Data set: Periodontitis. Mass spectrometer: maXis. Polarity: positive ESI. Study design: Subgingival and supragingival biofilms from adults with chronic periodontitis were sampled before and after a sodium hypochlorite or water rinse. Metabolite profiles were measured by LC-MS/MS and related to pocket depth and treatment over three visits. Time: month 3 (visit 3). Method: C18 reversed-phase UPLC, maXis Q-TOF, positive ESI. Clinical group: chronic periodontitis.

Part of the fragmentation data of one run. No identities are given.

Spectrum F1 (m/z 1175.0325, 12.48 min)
```text
(204.0926,80)
(226.9435,97)
(242.9233,87)
(430.9035,44)
(494.5647,999)
(495.5678,522)
(496.5725,92)
(679.2715,64)
(703.4230,73)
(839.6423,49)
(1122.0447,66)
(1175.0200,166)
```

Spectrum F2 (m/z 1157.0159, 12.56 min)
```text
(111.8960,68)
(226.9541,86)
(494.5639,999)
(495.5724,392)
(496.5695,122)
(1157.0023,92)
```

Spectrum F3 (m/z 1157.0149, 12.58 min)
```text
(226.9553,86)
(470.4240,85)
(494.5655,999)
(495.5671,450)
(496.5759,93)
(649.2852,75)
(738.5061,79)
(877.1749,75)
(887.6606,81)
(1153.2729,54)
(1157.0146,154)
```

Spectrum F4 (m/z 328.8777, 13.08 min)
```text
(211.9344,96)
(227.8841,269)
(229.8758,158)
(245.8914,547)
(251.9137,130)
(263.9058,999)
(264.9031,284)
(268.9138,178)
(278.9078,105)
(281.9164,223)
(285.2789,115)
(286.9181,341)
(290.8971,241)
(304.9308,164)
(307.3549,94)
(308.9027,147)
(310.9036,101)
(318.8920,94)
```

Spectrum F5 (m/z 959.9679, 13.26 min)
```text
(864.5927,84)
(871.2776,82)
(885.6207,76)
(959.9625,999)
```

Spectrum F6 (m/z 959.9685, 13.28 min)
```text
(742.1298,64)
(802.6183,50)
(825.9725,72)
(959.9619,999)
```

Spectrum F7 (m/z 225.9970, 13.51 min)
```text
(104.9553,107)
(138.9624,286)
(145.9284,83)
(148.9448,122)
(156.9765,135)
(159.9802,74)
(166.9572,178)
(171.1259,81)
(173.9289,73)
(174.9837,171)
(181.9475,74)
(184.9694,999)
(186.9641,96)
(191.9418,75)
(192.9535,75)
(202.9818,110)
(207.9852,165)
(210.1488,88)
```
